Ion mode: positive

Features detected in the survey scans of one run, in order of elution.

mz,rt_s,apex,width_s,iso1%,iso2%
111.991,415,1.6e1,5,-,-
158.007,415,2.9e1,7,-,-
139.989,417,1.7e1,10,-,-
159.970,417,1.5e1,6,-,-
285.174,418,4.2e1,2,-,-
557.168,420,6.9e1,5,-,-
558.165,421,2.3e1,4,-,-
114.977,421,1.5e1,5,-,-
498.158,422,2.7e1,4,-,-
171.999,423,1.6e1,5,-,-
141.963,424,3.2e1,4,-,-
111.988,424,2.7e1,7,-,-
330.080,424,2.6e1,2,-,-
426.029,424,1.5e1,5,-,-
430.006,424,2.2e1,3,-,-
714.081,425,5.1e1,2,-,-
112.018,425,3.7e1,33,-,-
186.965,425,3.9e1,5,-,-
530.154,426,1.5e1,3,-,-
549.134,427,1.8e1,3,-,-
269.174,427,1.5e1,4,-,-
475.356,428,1.8e1,4,-,-
386.157,429,2.7e1,3,-,-
360.280,429,7.0e1,5,23,-
682.421,429,6.1e1,3,-,-
1091.513,429,6.0e1,3,97,-
133.104,429,5.3e1,3,-,-
387.153,429,4.6e1,4,-,-
692.361,429,3.5e1,4,-,-
1038.609,429,3.2e1,2,-,-
424.163,429,2.8e1,6,-,-
135.119,430,5.0e1,3,-,-
706.385,430,4.4e1,2,-,-
384.168,430,3.6e1,4,-,-
167.148,430,3.5e1,4,-,-
469.339,430,2.3e1,2,-,-
362.136,430,1.8e1,5,-,-
160.128,430,1.5e1,3,-,-
717.383,430,4.1e1,3,-,-
239.183,430,2.6e1,3,-,-
375.293,430,1.7e1,4,-,-
381.178,430,1.5e1,3,-,-
498.156,432,3.3e1,5,-,-
297.229,433,6.2e1,4,-,-
315.232,433,3.3e1,4,-,-
675.242,433,2.6e1,6,-,-
128.956,434,5.5e1,14,-,-
661.297,434,4.2e1,4,-,-
662.291,434,2.5e1,4,-,-
141.965,435,4.3e1,8,-,-
186.964,435,4.7e1,4,-,-
158.006,435,2.8e1,7,-,-
110.020,436,2.2e1,14,-,-
115.968,436,1.9e1,19,-,-
141.961,438,4.4e1,7,-,-
529.172,438,4.2e1,3,-,-
169.982,438,1.7e1,8,-,-
156.970,438,1.9e1,4,-,-
159.971,439,1.5e1,10,-,-
186.960,439,4.5e1,12,-,-
100.510,441,1.5e1,10,-,-
130.010,441,1.5e1,8,-,-
226.184,443,3.1e1,2,-,-
473.143,444,4.1e1,5,-,-
127.041,444,2.4e1,5,-,-
231.056,444,2.2e1,4,-,-
169.983,444,1.7e1,4,-,-
401.185,445,3.4e1,4,-,-
184.989,445,1.5e1,3,-,-
432.114,445,2.3e1,4,-,-
158.008,446,2.6e1,12,-,-
113.967,447,5.8e1,24,16,-
158.005,447,2.4e1,4,-,-
139.990,447,1.7e1,6,-,-
156.971,449,1.6e1,10,-,-
111.987,450,2.3e1,21,-,-
182.981,450,1.8e1,6,-,-
141.960,450,3.1e1,5,-,-
171.997,450,1.6e1,6,-,-
285.069,451,5.1e1,3,-,-
211.137,451,5.0e1,3,-,-
123.120,451,3.2e1,3,-,-
283.068,452,5.8e1,4,-,-
238.074,452,5.1e1,5,-,-
128.954,453,4.6e1,4,-,-
186.960,453,3.8e1,5,-,-
612.309,454,3.8e1,3,-,-
102.016,454,1.6e1,4,-,-
376.311,455,4.7e1,6,-,-
721.409,455,4.5e1,4,-,-
697.403,455,2.3e1,3,-,-
599.178,455,2.1e1,4,-,-
1044.657,455,6.5e1,2,-,-
596.316,455,4.6e1,3,-,-
1100.576,455,4.4e1,5,-,-
179.148,455,3.9e1,3,-,-
107.090,455,2.5e1,5,-,-
590.457,455,2.0e1,3,-,-
330.269,455,1.7e1,4,-,-
1098.575,456,6.3e1,4,-,-
135.121,456,6.0e1,5,-,-
133.105,456,6.0e1,4,-,-
167.146,456,5.5e1,4,-,-
259.212,456,5.0e1,4,-,-
710.417,456,4.9e1,2,-,-
171.109,456,4.9e1,5,-,-
851.565,456,4.6e1,3,-,-
151.115,456,4.1e1,3,-,-
367.163,456,4.1e1,5,-,-
389.163,456,3.7e1,4,-,-
125.099,456,2.2e1,3,-,-
241.201,456,2.0e1,3,-,-
111.083,456,2.0e1,3,-,-
471.350,456,1.8e1,3,-,-
384.179,456,1.7e1,4,-,-
107.086,456,1.6e1,6,-,-
171.105,456,5.5e1,4,-,-
675.448,456,2.2e1,4,-,-
121.102,456,1.8e1,5,-,-
362.293,457,6.8e1,5,-,-
768.326,457,1.6e1,6,-,-
613.304,458,3.6e1,7,-,-
323.091,458,3.9e1,4,-,-
186.963,460,3.4e1,8,-,-
496.230,460,2.1e1,6,-,-
601.337,461,3.0e1,4,-,-
600.327,461,2.2e1,3,-,-
109.104,461,1.8e1,5,-,-
480.244,461,6.8e1,2,-,-
105.072,461,5.0e1,4,-,-
752.324,461,3.7e1,3,-,-
761.314,461,3.5e1,3,-,-
309.110,461,3.0e1,4,-,-
1462.697,461,2.8e1,3,-,-
452.229,462,6.3e1,3,-,-
750.314,462,6.3e1,3,-,-
133.104,462,6.2e1,4,-,-
237.151,462,5.7e1,4,-,-
121.105,462,4.8e1,4,-,-
123.085,462,3.1e1,4,-,-
227.129,462,2.5e1,4,-,-
115.078,462,1.6e1,4,-,-
538.155,462,1.6e1,5,-,-
504.213,462,1.5e1,4,-,-
536.161,462,2.5e1,3,-,-
309.103,462,1.8e1,7,-,-
277.097,463,2.3e1,3,-,-
130.010,465,1.8e1,9,-,-
145.935,465,1.7e1,5,-,-
141.963,467,3.8e1,18,-,-
111.991,467,1.9e1,5,-,-
139.991,467,1.7e1,5,-,-
169.984,467,2.1e1,14,-,-
158.007,468,2.3e1,20,-,-
100.512,469,1.7e1,11,-,-
128.956,469,5.8e1,51,-,-
102.019,470,1.5e1,3,-,-
268.081,470,1.5e1,3,-,-
257.108,471,2.9e1,4,-,-
293.218,471,2.4e1,4,-,-
112.960,471,1.6e1,4,-,-
115.969,471,1.9e1,6,-,-
156.977,471,1.5e1,7,-,-
111.986,472,3.1e1,9,-,-
552.332,473,6.0e1,4,-,-
186.962,473,4.4e1,11,-,-
602.360,475,5.1e1,5,32,-
679.273,475,3.0e1,5,-,-
682.279,475,2.3e1,3,-,-
100.509,475,1.9e1,2,-,-
505.287,476,3.8e1,5,-,-
513.293,477,6.1e1,3,-,-
609.298,477,2.2e1,6,-,-
485.295,477,5.0e1,3,-,-
511.281,477,3.5e1,4,-,-
548.296,477,2.9e1,3,-,-
249.065,477,2.2e1,4,-,-
569.320,478,2.1e1,4,-,-
299.243,478,6.6e1,3,-,-
636.230,478,6.6e1,4,-,-
529.290,478,2.7e1,5,-,-
115.967,479,1.8e1,5,-,-
154.995,479,1.7e1,7,-,-
112.966,479,2.0e1,9,-,-
112.018,481,4.1e1,29,-,-
552.333,482,1.7e1,2,-,-
169.982,482,2.1e1,10,-,-
679.273,483,2.2e1,4,45,-
602.362,483,2.0e1,3,-,-
145.935,483,1.7e1,8,-,-
115.970,484,1.8e1,4,-,-
567.334,484,1.7e1,3,-,-
141.965,485,3.8e1,14,-,-
139.993,486,1.6e1,4,-,-
100.511,487,1.7e1,15,-,-
258.898,489,1.5e1,5,-,-
130.971,489,6.4e1,84,-,-
139.988,489,1.7e1,8,-,-
130.014,489,1.6e1,4,-,-
111.523,490,2.1e1,3,-,-
186.963,493,4.9e1,39,-,-
169.983,494,1.8e1,15,-,-
115.970,494,1.5e1,6,-,-
158.009,495,2.7e1,12,-,-
139.994,496,2.2e1,3,-,-
139.990,496,1.5e1,5,-,-
158.006,498,2.3e1,16,-,-
115.970,504,1.7e1,3,-,-
154.987,504,1.5e1,5,-,-
141.962,504,3.8e1,18,-,-
109.106,504,1.9e1,3,-,-
155.113,504,1.6e1,4,-,-
366.150,505,2.5e1,5,-,-
139.990,507,2.6e1,5,-,-
112.962,511,1.9e1,8,-,-
113.064,511,1.7e1,5,-,-
111.987,512,2.5e1,5,-,-
130.969,512,4.4e1,5,-,-
115.969,512,2.3e1,8,-,-
158.009,513,2.5e1,12,-,-
154.989,513,1.5e1,6,-,-
504.261,514,1.7e1,4,-,-
503.246,514,5.0e1,4,-,-
113.967,515,6.2e1,60,-,-
139.994,516,1.8e1,9,-,-
171.998,516,1.8e1,20,-,-
115.966,518,1.8e1,4,-,-
258.892,520,1.8e1,11,-,-
115.972,522,1.6e1,5,-,-
145.932,522,1.5e1,9,-,-
111.522,522,1.6e1,11,-,-
141.962,525,3.9e1,17,-,-
274.282,525,1.8e1,5,-,-
115.966,525,1.8e1,3,-,-
288.302,526,1.6e1,3,-,-
128.955,526,5.4e1,35,-,-
158.007,527,2.4e1,7,-,-
186.961,527,4.6e1,8,-,-
159.964,528,1.6e1,3,-,-
110.021,530,3.4e1,57,-,-
154.993,531,1.9e1,9,-,-
145.937,532,1.6e1,4,-,-
476.284,532,4.5e1,4,-,-
334.242,533,4.8e1,4,25,-
235.175,533,2.0e1,4,-,-
293.212,533,2.0e1,3,-,-
257.200,534,2.7e1,4,-,-
139.992,534,2.3e1,22,-,-
156.969,534,1.6e1,6,-,-
536.339,535,6.9e1,3,35,-
111.987,535,2.7e1,2,-,-
171.997,537,1.6e1,6,-,-
184.984,537,1.5e1,5,-,-
115.969,537,2.1e1,15,-,-
143.965,537,1.5e1,14,-,-
186.963,539,4.9e1,14,-,-
279.232,540,2.5e1,4,-,-
169.987,542,1.5e1,9,-,-
115.967,543,2.1e1,5,-,-
154.994,544,2.2e1,10,-,-
235.050,546,2.6e1,4,-,-
441.106,546,2.5e1,3,-,-
127.041,546,1.9e1,3,-,-
129.056,546,1.8e1,5,-,-
234.008,546,1.5e1,4,-,-
487.112,546,5.7e1,4,-,-
147.069,546,4.2e1,5,-,-
608.227,546,2.9e1,3,-,-
119.052,546,2.5e1,5,-,-
416.138,546,2.5e1,2,-,-
426.151,546,2.2e1,4,-,-
831.277,546,1.7e1,3,-,-
724.234,547,4.1e1,4,53,-
811.321,547,3.1e1,4,-,-
222.052,547,2.4e1,5,-,-
263.095,547,2.1e1,6,-,-
812.334,547,1.6e1,3,-,-
489.114,547,3.1e1,6,-,-
491.114,547,1.7e1,5,-,-
366.048,548,3.4e1,2,-,-
288.295,550,6.9e1,5,24,-
184.991,550,1.9e1,6,-,-
100.510,550,1.9e1,15,-,-
111.526,550,1.6e1,6,-,-
111.984,551,2.2e1,8,-,-
169.982,551,1.5e1,4,-,-
159.969,553,1.5e1,7,-,-
141.963,554,4.3e1,21,-,-
186.962,555,4.6e1,23,-,-
111.988,555,2.2e1,5,-,-
115.968,555,2.2e1,13,-,-
241.897,556,1.7e1,7,-,-
158.002,556,2.0e1,4,-,-
128.954,557,4.8e1,7,-,-
141.963,559,4.1e1,7,-,-
128.955,560,5.1e1,46,-,-
113.967,561,6.2e1,25,-,-
115.971,564,2.0e1,11,-,-
184.991,564,1.6e1,8,-,-
288.293,564,3.7e1,5,-,-
288.300,565,3.3e1,6,-,-
130.971,566,5.1e1,32,-,-
139.990,566,2.4e1,13,-,-
100.510,567,2.0e1,7,-,-
141.962,569,4.2e1,3,-,-
171.996,569,1.6e1,16,-,-
111.986,570,2.4e1,24,-,-
241.883,570,1.5e1,2,-,-
111.522,571,1.9e1,27,-,-
145.938,571,1.5e1,4,-,-
111.983,572,2.4e1,6,-,-
159.969,572,1.6e1,18,-,-
275.205,574,2.2e1,5,-,-
186.959,575,4.1e1,5,-,-
169.980,578,1.6e1,5,-,-
186.965,579,4.9e1,5,-,-
143.964,580,2.4e1,8,-,-
275.208,582,5.1e1,5,-,-
130.972,582,3.9e1,7,-,-
158.007,582,2.6e1,12,-,-
115.968,583,2.2e1,10,-,-
169.980,585,1.7e1,4,-,-
953.306,587,1.8e1,4,-,-
139.993,588,2.7e1,20,-,-
1179.645,588,2.4e1,6,-,-
1179.390,588,1.9e1,8,-,-
182.988,588,1.6e1,3,-,-
953.502,588,1.5e1,9,-,-
184.987,589,1.6e1,2,-,-
100.509,590,2.2e1,3,-,-
169.984,590,1.5e1,6,-,-
113.967,591,5.4e1,48,-,-
158.008,592,2.4e1,6,-,-
158.003,594,1.9e1,6,-,-
186.964,596,5.2e1,12,-,-
158.009,597,2.3e1,4,-,-
111.523,597,2.0e1,24,-,-
141.967,598,4.3e1,3,-,-
387.198,598,3.5e1,4,-,-
154.991,598,2.1e1,12,-,-
112.518,598,1.5e1,7,-,-
140.995,599,1.6e1,5,-,-
112.965,600,1.5e1,17,-,-
186.961,601,3.8e1,6,-,-
446.262,604,6.2e1,5,-,-
143.965,604,2.3e1,9,-,-
416.216,605,3.9e1,4,-,-
516.299,605,1.7e1,6,-,-
186.963,605,4.6e1,4,-,-
141.965,605,4.3e1,8,-,-
318.308,607,4.2e1,4,22,-
184.993,608,1.6e1,8,-,-
111.523,609,2.2e1,7,-,-
186.969,609,3.4e1,6,-,-
111.986,609,2.6e1,9,-,-
241.892,609,1.8e1,7,-,-
346.300,610,2.7e1,6,-,-
158.010,611,1.8e1,3,-,-
154.993,611,1.6e1,3,-,-
111.118,612,2.0e1,3,-,-
253.049,613,2.2e1,5,-,-
186.965,614,4.2e1,3,-,-
1032.547,615,2.7e1,6,67,-
143.964,615,1.7e1,5,-,-
277.224,615,2.1e1,6,-,-
346.306,616,3.4e1,4,-,-
360.315,616,2.4e1,7,-,-
415.216,616,2.4e1,4,-,-
158.006,617,2.3e1,5,-,-
368.149,618,6.2e1,5,48,-
701.360,619,5.5e1,4,-,-
704.834,619,4.4e1,3,-,-
715.335,619,2.3e1,6,-,-
135.117,619,1.5e1,5,-,-
705.832,619,6.6e1,3,45,17
515.328,619,6.2e1,3,26,-
571.244,619,3.4e1,3,-,-
1043.522,619,2.6e1,3,-,-
369.152,619,2.3e1,5,-,-
365.653,619,2.0e1,5,-,-
366.648,620,2.0e1,5,-,-
678.395,620,3.1e1,4,-,-
474.255,621,3.4e1,4,-,-
678.382,622,1.7e1,2,-,-
111.524,623,2.4e1,11,-,-
143.966,623,2.0e1,6,-,-
111.520,625,2.2e1,8,-,-
111.986,626,1.7e1,12,-,-
158.006,626,2.1e1,10,-,-
1032.520,627,1.9e1,5,-,-
111.524,628,2.2e1,6,-,-
286.625,628,1.8e1,3,-,-
1048.544,628,1.8e1,5,61,-
492.281,629,4.5e1,5,-,-
186.969,629,3.7e1,3,-,-
617.254,629,1.7e1,4,-,-
452.250,629,3.2e1,5,-,-
139.992,630,2.7e1,28,-,-
415.214,630,2.1e1,6,-,-
128.956,631,3.6e1,11,-,-
